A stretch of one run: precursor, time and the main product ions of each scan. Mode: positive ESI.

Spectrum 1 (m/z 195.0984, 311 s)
masses <- c(177.0694, 167.0735, 123.1199, 189.0780, 168.1032, 89.0630, 124.0662, 124.1007)
heights <- c(1000, 968, 806, 790, 677, 532, 355, 210)

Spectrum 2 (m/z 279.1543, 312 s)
masses <- c(279.1572, 149.0224, 233.1381, 234.1342, 277.1735, 259.0642, 135.0733, 162.1392, 243.1571, 245.1456, 260.9909, 270.0490, 192.0551, 218.1073, 263.1834)
heights <- c(1000, 186, 148, 132, 111, 109, 105, 93, 85, 83, 81, 81, 69, 65, 63)

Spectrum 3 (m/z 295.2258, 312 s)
masses <- c(277.2235, 183.1345, 279.2303, 161.1332, 279.2076, 166.1253, 164.1118, 137.0950, 221.1542, 179.1457, 163.0769, 255.2329, 277.1989, 208.0865, 92.0603, 238.1613, 293.1825, 162.0815)
heights <- c(1000, 810, 759, 715, 693, 591, 562, 555, 533, 525, 482, 467, 467, 452, 431, 394, 387, 379)

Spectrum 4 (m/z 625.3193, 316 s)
masses <- c(337.0994, 625.3107, 622.0365, 311.1305, 623.3151, 297.2445, 381.1254, 623.3533, 261.1077, 623.2203, 339.1375, 311.0917, 293.1703, 337.0406, 127.1104, 211.0572, 209.1544, 305.1407)
heights <- c(1000, 964, 674, 475, 398, 294, 270, 264, 261, 229, 225, 220, 217, 217, 202, 196, 193, 193)

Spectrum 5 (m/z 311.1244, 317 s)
masses <- c(295.2278, 293.2055, 309.1753, 167.0950, 294.2148, 179.1468, 195.1454, 127.0728, 142.9410, 217.1648, 277.2123, 109.0486, 95.0399, 163.0666, 256.8684, 257.1800, 183.1390, 207.1697)
heights <- c(1000, 454, 444, 393, 338, 324, 310, 306, 301, 301, 301, 287, 268, 259, 255, 255, 231, 231)

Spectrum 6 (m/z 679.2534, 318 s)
masses <- c(365.1354, 337.1064, 366.1291, 338.1111, 365.0832, 381.1313, 365.2164, 367.2129, 321.1041, 249.1499, 367.1370, 318.2979)
heights <- c(1000, 415, 167, 135, 98, 97, 69, 68, 64, 56, 43, 43)

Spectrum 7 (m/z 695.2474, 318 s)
masses <- c(381.1281, 337.1002, 382.1358, 338.1077, 383.1392, 129.0720)
heights <- c(1000, 332, 169, 82, 48, 44)

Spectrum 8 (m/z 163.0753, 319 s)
masses <- c(163.0726, 105.0362, 105.0065, 106.0436)
heights <- c(1000, 434, 187, 46)

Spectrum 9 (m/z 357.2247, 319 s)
masses <- c(163.0735, 357.2255, 179.0584, 175.0962, 105.0346, 355.2118, 123.0774, 355.2824, 171.0886, 121.0135, 225.1108, 163.9963, 203.0948, 355.2531, 191.0647, 247.0895, 161.0617, 164.0631)
heights <- c(1000, 735, 657, 305, 230, 192, 164, 160, 152, 134, 134, 128, 128, 128, 124, 114, 110, 108)

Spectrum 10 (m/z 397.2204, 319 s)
masses <- c(397.2213, 395.1645, 395.2190, 215.0967, 255.2089, 379.2930, 323.1748, 280.1947, 261.1093, 107.0460, 107.0904, 238.1003, 381.2537, 395.3465, 191.0941, 361.2272, 387.1732, 154.0842)
heights <- c(1000, 883, 292, 277, 274, 255, 248, 241, 219, 215, 208, 208, 201, 201, 197, 193, 193, 190)

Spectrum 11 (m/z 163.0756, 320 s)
masses <- c(163.0730, 105.0282, 107.0702, 104.9865, 106.0159)
heights <- c(1000, 241, 117, 40, 40)

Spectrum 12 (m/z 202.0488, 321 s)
masses <- c(182.0461, 125.0948, 147.1122, 178.9331)
heights <- c(1000, 742, 637, 621)

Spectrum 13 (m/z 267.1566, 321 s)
masses <- c(267.1544, 245.0349, 213.0707, 163.1007, 249.1749, 155.0649, 99.0848, 198.1157, 168.1330, 245.1121, 246.0492, 249.1404)
heights <- c(1000, 130, 118, 85, 76, 70, 67, 64, 57, 57, 57, 47)

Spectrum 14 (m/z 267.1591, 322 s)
masses <- c(129.0998, 245.0437, 234.0681, 221.1410, 156.9827, 165.1124, 249.1461, 227.1510, 223.0969, 209.0123, 247.0900)
heights <- c(1000, 758, 701, 678, 644, 632, 529, 517, 333, 287, 241)

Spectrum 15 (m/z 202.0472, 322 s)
masses <- c(202.0494, 100.9914, 127.0058, 199.0480, 156.9878, 196.9955)
heights <- c(1000, 103, 96, 94, 87, 65)

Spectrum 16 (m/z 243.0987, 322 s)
masses <- c(243.1025, 207.1801, 189.1549, 232.9642, 147.0840, 123.1134, 164.0772)
heights <- c(1000, 195, 173, 160, 154, 148, 72)

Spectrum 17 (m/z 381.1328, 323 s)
masses <- c(379.1095, 331.1989, 379.2091, 378.9974, 225.1397, 317.1909, 261.0937, 350.3058, 235.0475, 366.2592, 105.0258, 344.2560, 225.0382, 245.0798, 99.0831, 347.2658, 362.1086, 277.1507)
heights <- c(1000, 89, 75, 73, 63, 58, 57, 56, 54, 52, 50, 47, 46, 46, 45, 45, 43, 42)

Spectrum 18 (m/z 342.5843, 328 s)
masses <- c(105.0340, 163.0755, 149.0617, 283.0272, 239.0011, 106.0394, 212.9852, 284.0317, 194.9756, 265.0197, 200.9806, 164.0809, 281.0298, 150.0594, 285.0296, 214.9880, 309.2221, 325.2397)
heights <- c(1000, 851, 722, 594, 241, 132, 105, 97, 92, 69, 68, 68, 62, 57, 54, 43, 41, 41)

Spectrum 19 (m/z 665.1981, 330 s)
masses <- c(337.1025, 338.1096, 351.2079, 349.1808, 353.0682, 351.1105, 339.1035, 333.1667, 351.1691, 354.0794, 351.1346, 261.1156, 227.1303, 663.4032, 185.1361)
heights <- c(1000, 290, 101, 88, 82, 62, 56, 54, 51, 50, 49, 49, 46, 45, 41)

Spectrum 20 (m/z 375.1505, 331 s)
masses <- c(149.0609, 150.0587, 273.2187, 319.1111, 373.2234, 213.0443, 371.1811, 248.1312, 179.1422, 299.1363, 221.1497, 312.2275, 333.1948, 240.1093, 223.1344, 354.1737, 309.1173, 257.1829)
heights <- c(1000, 160, 86, 85, 82, 81, 72, 67, 63, 61, 56, 53, 53, 51, 49, 49, 47, 45)

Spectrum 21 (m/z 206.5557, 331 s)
masses <- c(105.0335, 160.9982, 196.9660, 178.9939, 179.0124, 189.0899, 197.0878, 201.9768, 195.0365, 148.9997, 197.0283)
heights <- c(1000, 73, 71, 68, 60, 52, 52, 48, 47, 46, 42)

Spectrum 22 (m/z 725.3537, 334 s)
masses <- c(411.2294, 412.2408, 337.1028, 413.2175, 723.3821, 399.2184, 723.4591, 723.3405, 338.1099, 221.1365, 383.2055, 637.0980, 227.1750, 239.1646, 551.3112, 127.1087, 215.1447, 453.2265)
heights <- c(1000, 565, 539, 330, 208, 207, 182, 178, 176, 174, 158, 149, 137, 133, 129, 127, 127, 125)

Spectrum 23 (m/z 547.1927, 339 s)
masses <- c(337.1039, 233.0724, 338.1087, 545.1881, 337.2383, 193.1127, 545.3693)
heights <- c(1000, 197, 121, 77, 65, 44, 41)

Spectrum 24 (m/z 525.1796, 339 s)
masses <- c(253.1414, 305.1035, 523.3236, 261.1109, 403.1664, 105.0367, 133.0896, 253.1117, 293.1703, 409.1331, 311.1827, 131.0838, 390.2882, 199.0932, 204.1028, 150.0652, 294.1418, 150.0153)
heights <- c(1000, 899, 792, 567, 534, 483, 483, 466, 466, 438, 388, 376, 376, 359, 343, 337, 331, 320)

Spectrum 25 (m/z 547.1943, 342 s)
masses <- c(337.1034, 545.3606, 338.1074, 233.0740, 149.0636)
heights <- c(1000, 178, 164, 114, 43)

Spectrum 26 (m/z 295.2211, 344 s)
masses <- c(295.2198, 279.2213, 253.1482, 215.0229, 293.2103, 100.0827, 178.1382, 237.2599, 261.2138, 121.0948, 195.1222, 237.1953, 186.0998, 278.1812, 199.1176, 253.0335, 167.0115, 283.0181)
heights <- c(1000, 446, 429, 384, 315, 264, 239, 219, 207, 179, 179, 176, 170, 170, 151, 136, 128, 128)

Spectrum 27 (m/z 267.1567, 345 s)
masses <- c(267.1549, 123.0786, 93.0594, 181.0882, 205.1962, 251.1751, 264.9932, 232.1236, 248.2079, 127.0098, 227.0490, 221.0676, 169.0800, 262.0834, 249.1448)
heights <- c(1000, 90, 85, 85, 83, 81, 72, 68, 62, 51, 46, 43, 37, 37, 35)

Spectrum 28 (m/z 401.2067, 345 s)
masses <- c(399.0720, 399.2662, 167.0934, 399.1420, 105.0355, 271.2276, 344.0691, 340.1891, 399.3014, 299.0490, 344.1853, 296.2206, 329.1408, 283.2403, 371.1925, 243.0657, 172.1168, 255.1058)
heights <- c(1000, 857, 774, 774, 762, 762, 762, 738, 714, 667, 607, 595, 595, 560, 548, 536, 524, 512)

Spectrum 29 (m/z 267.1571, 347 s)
masses <- c(267.1554, 231.2180, 141.0891, 163.1470, 251.1661, 125.0917, 97.0986, 167.0945, 249.1293, 203.0527, 110.1005, 223.1672, 183.1149, 232.9957, 212.9882, 179.0080, 253.1330, 227.0384)
heights <- c(1000, 159, 128, 124, 124, 120, 119, 108, 106, 99, 95, 93, 84, 71, 69, 64, 31, 27)

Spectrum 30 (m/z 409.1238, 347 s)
masses <- c(407.1553, 95.0859, 221.0822, 216.1905, 153.0004, 264.2317, 149.0645, 392.3262, 183.1011, 367.1542, 175.1153, 221.1586, 106.0283, 384.1709, 407.0883, 223.2056, 172.0121, 235.1683)
heights <- c(1000, 817, 692, 664, 644, 635, 558, 519, 509, 509, 490, 490, 481, 481, 471, 462, 433, 423)

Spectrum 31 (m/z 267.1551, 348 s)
masses <- c(267.1575, 172.1191, 205.1857, 251.1610, 250.2565, 221.0205, 149.1290, 233.1651, 105.0236, 251.1935, 98.9751, 251.1306, 155.1107, 207.1712, 249.1866, 250.2264, 192.0128, 227.2402)
heights <- c(1000, 103, 103, 101, 99, 97, 88, 88, 81, 68, 64, 64, 53, 44, 44, 43, 40, 24)

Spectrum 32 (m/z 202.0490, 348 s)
masses <- c(202.0526, 165.1687, 131.9602, 167.1064)
heights <- c(1000, 212, 180, 145)

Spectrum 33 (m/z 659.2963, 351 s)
masses <- c(345.1790, 337.1027, 346.1687, 227.2020, 347.1508, 345.0905, 133.0883, 265.1420, 338.1005, 347.1833, 319.2024, 641.3636)
heights <- c(1000, 219, 135, 82, 72, 71, 64, 53, 49, 46, 43, 40)

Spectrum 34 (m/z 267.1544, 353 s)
masses <- c(267.1531, 245.0504, 133.0753, 153.1023, 249.1407, 194.9825, 205.1894, 107.0912, 236.9880, 178.1363, 149.0967, 163.0703, 205.9734, 211.1093, 238.1410, 256.0625, 215.0570, 249.1033)
heights <- c(1000, 178, 133, 133, 125, 121, 115, 109, 109, 101, 93, 93, 79, 77, 73, 73, 69, 53)

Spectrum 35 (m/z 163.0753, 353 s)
masses <- c(163.0748, 105.0337)
heights <- c(1000, 433)

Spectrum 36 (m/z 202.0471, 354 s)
masses <- c(202.0471, 183.0704)
heights <- c(1000, 156)

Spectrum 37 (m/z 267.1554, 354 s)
masses <- c(267.1519, 213.0390, 189.1289, 248.0812, 95.0517, 193.1526, 149.1034, 249.2209, 161.1360, 167.1132, 233.1678, 221.2006, 251.1746, 230.1947, 225.1176, 262.9927, 249.1378, 263.0459)
heights <- c(1000, 208, 194, 192, 186, 186, 167, 158, 153, 150, 139, 125, 122, 117, 114, 114, 111, 108)

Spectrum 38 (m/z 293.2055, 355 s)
masses <- c(293.2046, 247.0410, 291.1960, 234.0682, 271.0777, 81.0721, 95.0863, 225.1353, 241.1813, 275.1890, 97.1069, 277.2490, 258.2363, 176.1018, 245.1037, 253.1408, 247.1879, 128.9361)
heights <- c(1000, 93, 93, 78, 72, 66, 63, 60, 60, 58, 57, 57, 52, 50, 49, 49, 38, 34)

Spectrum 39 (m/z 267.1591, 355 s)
masses <- c(267.1571, 105.0706, 169.1254, 243.0391, 151.1184, 95.0885, 265.1796, 167.0807, 105.0347, 159.1110)
heights <- c(1000, 190, 190, 153, 135, 124, 111, 87, 84, 37)

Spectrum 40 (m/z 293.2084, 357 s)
masses <- c(293.2063, 253.0047, 200.9859, 235.0027, 145.0910, 215.0300, 253.1421, 97.0958, 159.1214, 277.2080, 192.9737, 199.2380, 241.2181, 262.0892, 277.1790, 196.9891, 289.0409)
heights <- c(1000, 574, 203, 188, 174, 168, 156, 147, 144, 144, 132, 112, 103, 100, 100, 94, 74)

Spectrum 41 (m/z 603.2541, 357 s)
masses <- c(261.1061, 365.1353, 366.1366, 262.1110, 365.0676)
heights <- c(1000, 893, 218, 159, 72)

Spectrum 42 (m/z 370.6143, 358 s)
masses <- c(163.0758, 105.0343, 311.0628, 353.2668, 253.0050, 255.1404, 357.0487, 264.9699, 242.0780, 368.1156, 329.1745, 309.2966, 339.0229, 191.0520, 328.1661, 159.0108, 336.2847, 336.3263)
heights <- c(1000, 496, 168, 154, 147, 92, 91, 87, 86, 86, 82, 81, 81, 74, 73, 72, 70, 70)

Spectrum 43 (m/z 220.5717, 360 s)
masses <- c(105.0338, 128.9531, 215.0270, 198.0495, 198.9599, 217.0832)
heights <- c(1000, 248, 192, 132, 128, 47)

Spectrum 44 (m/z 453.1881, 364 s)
masses <- c(453.1909, 163.0621, 283.1015, 331.1461, 451.2872, 273.1649, 177.0594, 435.3158, 437.3438, 297.2439, 259.1401, 291.2417, 389.3152, 160.9871, 219.1352, 433.2180, 89.0476, 339.0972)
heights <- c(1000, 132, 78, 77, 77, 76, 75, 69, 67, 62, 60, 59, 55, 53, 50, 48, 47, 46)

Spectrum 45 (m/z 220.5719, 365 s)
masses <- c(105.0317, 163.0749, 200.9878, 81.0301, 183.9562, 197.0230, 181.9745, 161.0012, 212.9821, 122.9354, 203.1637, 215.0053, 164.0727)
heights <- c(1000, 431, 246, 233, 230, 204, 141, 134, 134, 128, 93, 86, 57)

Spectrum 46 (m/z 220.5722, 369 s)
masses <- c(163.0744, 105.0324, 160.9852, 197.0092, 215.0368, 164.0758, 214.9849, 179.0037, 213.9888, 163.0371, 106.0291)
heights <- c(1000, 837, 97, 94, 72, 68, 68, 66, 57, 55, 40)

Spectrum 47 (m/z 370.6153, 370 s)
masses <- c(163.0751, 105.0338, 164.0786, 106.0384, 368.1485)
heights <- c(1000, 635, 118, 65, 53)

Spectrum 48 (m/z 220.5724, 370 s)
masses <- c(163.0732, 105.0350, 105.0067, 164.0775, 196.9451, 106.0341, 218.9867, 212.9878, 160.9745, 105.0973)
heights <- c(1000, 681, 292, 238, 230, 194, 132, 120, 100, 47)

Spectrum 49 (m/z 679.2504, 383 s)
masses <- c(365.1356, 337.1019, 366.1372, 338.0961, 379.1536)
heights <- c(1000, 501, 162, 78, 53)

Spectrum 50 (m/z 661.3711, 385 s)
masses <- c(365.1344, 366.1376)
heights <- c(1000, 171)

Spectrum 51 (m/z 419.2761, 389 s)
masses <- c(419.2743, 163.0779, 133.0836, 371.2180, 239.1579, 177.1141, 105.0346, 171.0584, 85.1047, 232.1421, 127.0405, 417.2280, 327.1936, 365.1539, 297.2389, 357.1394, 164.0804, 298.2733)
heights <- c(1000, 187, 37, 29, 27, 25, 24, 24, 22, 22, 19, 18, 17, 17, 16, 15, 15, 14)

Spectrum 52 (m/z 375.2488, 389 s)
masses <- c(375.2499, 308.3403, 245.1577, 195.1266, 338.3401, 337.1673, 340.3385, 356.3056, 357.1523, 371.2092, 119.0817, 151.0928, 178.0984, 350.0438, 357.3502, 149.1382, 207.1028, 218.0654)
heights <- c(1000, 73, 70, 66, 62, 58, 54, 51, 50, 50, 49, 47, 47, 47, 47, 45, 42, 39)

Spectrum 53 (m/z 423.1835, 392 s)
masses <- c(423.1789, 421.3517, 421.2183, 180.9895, 421.2896, 301.1458, 239.1408, 293.1028, 133.0734, 357.2234, 177.1051, 229.0437, 131.0770, 301.1241, 375.1925, 133.0868, 261.1859, 361.2641)
heights <- c(1000, 236, 99, 99, 90, 83, 81, 76, 61, 61, 60, 57, 53, 53, 53, 53, 53, 52)

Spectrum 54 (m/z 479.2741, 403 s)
masses <- c(219.0024, 479.2769, 349.1400, 405.2033, 136.9999, 293.0793, 423.2155, 200.9922, 191.0142, 275.0648, 465.3694, 237.0183, 220.0060, 193.0584, 477.3296, 350.1461, 172.9971, 283.1807)
heights <- c(1000, 729, 254, 244, 179, 163, 155, 139, 128, 115, 107, 99, 88, 63, 58, 55, 51, 51)

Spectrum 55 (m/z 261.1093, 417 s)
masses <- c(261.1110, 194.9948, 207.1282, 161.0800, 202.1655, 259.1705, 227.1286, 113.1365, 115.0925)
heights <- c(1000, 34, 25, 24, 24, 24, 23, 22, 21)

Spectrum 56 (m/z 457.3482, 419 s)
masses <- c(457.3475, 211.2018, 229.2144, 455.3211, 315.0960, 411.3347, 247.2181, 411.3019, 441.3246, 389.1740, 204.1448, 109.0989, 135.1160, 177.1044, 212.1973, 299.0869, 275.2789, 222.1066)
heights <- c(1000, 122, 92, 41, 40, 37, 35, 35, 34, 33, 32, 30, 30, 30, 28, 28, 27, 26)

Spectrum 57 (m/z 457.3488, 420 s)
masses <- c(457.3473, 455.3508, 135.0343, 153.0560, 411.3138, 299.1507, 439.3333, 235.1383, 425.1622, 109.0683, 137.0515, 167.0567, 115.0753, 115.0955, 150.1378, 178.9619, 190.1591, 199.0480)
heights <- c(1000, 52, 47, 40, 36, 33, 28, 25, 24, 23, 22, 22, 21, 20, 20, 20, 19, 19)

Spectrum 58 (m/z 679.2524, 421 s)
masses <- c(365.1343, 677.4800, 337.1030, 366.1361, 337.0463, 338.1040)
heights <- c(1000, 849, 587, 224, 49, 44)

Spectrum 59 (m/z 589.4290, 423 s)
masses <- c(589.4237, 409.3446, 410.3599, 410.3325, 411.3582, 586.3932, 427.3405, 587.3494, 587.2980, 241.1495, 337.1002, 269.1365, 207.1054, 350.2453, 363.1880, 289.1561, 554.2541, 133.0866)
heights <- c(1000, 182, 54, 48, 33, 32, 30, 24, 22, 22, 22, 21, 20, 19, 17, 17, 16, 16)

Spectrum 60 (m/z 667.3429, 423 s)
masses <- c(365.1328, 325.1939, 366.1370, 355.2831, 325.1499, 326.2114, 337.0986, 243.0957, 247.1509, 664.4793, 163.0777, 238.1521, 468.2474, 369.1531, 385.1839, 629.4299, 252.1404, 633.3638)
heights <- c(1000, 642, 270, 200, 184, 156, 117, 90, 87, 84, 70, 70, 68, 66, 66, 66, 64, 64)

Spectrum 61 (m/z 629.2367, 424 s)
masses <- c(261.1057, 325.1910, 409.1226, 311.2438, 337.1041, 611.4678, 262.1165, 353.2591, 177.0902, 219.2109, 272.2661, 441.2989, 507.0411, 275.2002, 613.4190, 319.2203, 489.0810, 627.3972)
heights <- c(1000, 785, 466, 188, 185, 167, 145, 134, 117, 112, 108, 102, 95, 91, 91, 90, 87, 87)

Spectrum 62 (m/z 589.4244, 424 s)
masses <- c(589.4263, 409.3475, 587.3869, 587.3615, 321.1404, 217.0828, 254.1327, 238.1736, 410.3307, 251.1411, 586.4886, 587.4526, 399.2928, 373.2169, 151.1531, 309.2077, 107.0468, 163.0813)
heights <- c(1000, 37, 31, 26, 21, 19, 18, 18, 18, 17, 17, 17, 17, 16, 16, 16, 15, 15)

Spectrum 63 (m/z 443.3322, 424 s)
masses <- c(443.3283, 233.0638, 441.2931, 315.0717, 441.3401, 105.0727, 384.0959, 404.3313, 192.1473, 160.0919, 259.0330, 125.0895, 423.2573, 139.0618, 345.3034, 123.1078, 368.1287, 109.1013)
heights <- c(1000, 192, 189, 142, 125, 122, 119, 114, 113, 111, 111, 108, 104, 102, 99, 97, 93, 90)

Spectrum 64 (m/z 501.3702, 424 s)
masses <- c(501.3756, 261.1078, 499.3267, 499.3933, 249.0698, 499.3591, 271.1527, 498.3737, 314.2568, 138.0890, 295.8102, 365.1037, 157.1173, 273.1932, 281.2419, 319.2138, 139.0570, 141.0543)
heights <- c(1000, 67, 50, 46, 45, 44, 42, 39, 38, 32, 31, 30, 30, 27, 27, 27, 26, 26)

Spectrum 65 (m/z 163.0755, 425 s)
masses <- c(163.0753, 105.0175)
heights <- c(1000, 210)

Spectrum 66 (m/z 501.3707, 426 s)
masses <- c(501.3736, 154.0863, 499.3540, 161.0927, 101.0582, 482.2792, 482.3905, 142.0542, 95.0828, 133.0843, 177.1082, 201.1483, 231.0624, 233.1694, 136.0683, 272.1527, 387.2608, 482.3598)
heights <- c(1000, 39, 33, 21, 20, 20, 19, 17, 16, 16, 16, 16, 15, 15, 14, 14, 14, 14)

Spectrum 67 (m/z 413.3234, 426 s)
masses <- c(413.3183, 411.3575, 411.3198, 163.1472, 201.1646, 322.2822, 205.9988, 294.2727, 396.3855, 121.0199, 187.1513, 198.1402, 355.1931, 315.2805, 395.3487, 271.2058, 241.1825, 107.0471)
heights <- c(1000, 448, 73, 63, 47, 45, 45, 44, 44, 43, 43, 43, 43, 42, 42, 41, 40, 40)

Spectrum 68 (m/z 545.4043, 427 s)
masses <- c(545.3987, 337.1043, 117.0865, 267.1327, 193.0591, 338.1067, 233.0685, 435.2588, 327.2325, 113.1007, 199.0943, 179.1402, 377.7280, 527.3538, 311.2318, 543.2614, 407.3322, 132.0738)
heights <- c(1000, 295, 76, 58, 52, 49, 44, 35, 34, 31, 30, 29, 27, 27, 27, 26, 25, 25)

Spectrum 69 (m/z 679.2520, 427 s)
masses <- c(365.1371, 337.1013, 677.4770, 366.1366, 338.1102)
heights <- c(1000, 428, 305, 171, 107)

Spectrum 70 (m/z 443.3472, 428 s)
masses <- c(443.3445, 233.0801, 225.0731, 309.2413, 299.1418, 193.1565, 355.2057, 303.2233, 235.1733, 293.0715, 243.1868, 245.2289, 247.2496, 239.1790, 125.0587, 235.2489, 126.0649, 161.0842)
heights <- c(1000, 106, 79, 71, 68, 62, 58, 57, 56, 55, 55, 52, 48, 46, 46, 46, 44, 43)

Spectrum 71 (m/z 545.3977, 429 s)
masses <- c(545.3996, 337.1030, 233.0816, 109.0844, 368.3269, 505.3526, 117.0914, 338.0971, 233.1779, 193.0954, 339.2712, 234.0769, 528.3648, 303.1101, 471.3503, 241.1426, 325.2054, 367.1489)
heights <- c(1000, 352, 107, 105, 83, 82, 76, 74, 71, 67, 66, 65, 65, 64, 64, 63, 62, 62)

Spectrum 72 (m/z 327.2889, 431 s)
masses <- c(325.1997, 327.2868, 325.2608, 273.2541, 112.1208, 173.0860, 325.2887, 309.2846, 291.2026, 291.2661, 123.1209, 229.1012, 270.1545, 227.1630, 177.1564, 192.9862, 161.1249, 189.1443)
heights <- c(1000, 214, 206, 148, 103, 98, 95, 94, 79, 76, 75, 72, 71, 66, 64, 64, 60, 60)

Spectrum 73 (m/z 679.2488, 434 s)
masses <- c(677.4827, 365.1346, 337.1039, 366.1368, 338.1062, 367.1337, 677.3306)
heights <- c(1000, 990, 417, 202, 94, 63, 51)

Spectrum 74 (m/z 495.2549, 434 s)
masses <- c(493.3103, 439.1866, 493.2624, 336.2138, 133.0905, 459.3721, 377.1768, 479.3885, 277.0697, 283.1668, 337.1145, 447.3124, 476.3445, 383.1363, 475.2348, 89.0553, 449.2664, 297.1374)
heights <- c(1000, 508, 400, 249, 234, 228, 212, 200, 179, 175, 175, 172, 172, 169, 166, 163, 160, 157)

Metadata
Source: Homo sapiens
MS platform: maXis
This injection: method: reverse phase C18, positive ESI, maXis II; treatment: decomposition of donor body outdoors; material: skin swab; extract: 80% methanol; clinical group: deceased
Study: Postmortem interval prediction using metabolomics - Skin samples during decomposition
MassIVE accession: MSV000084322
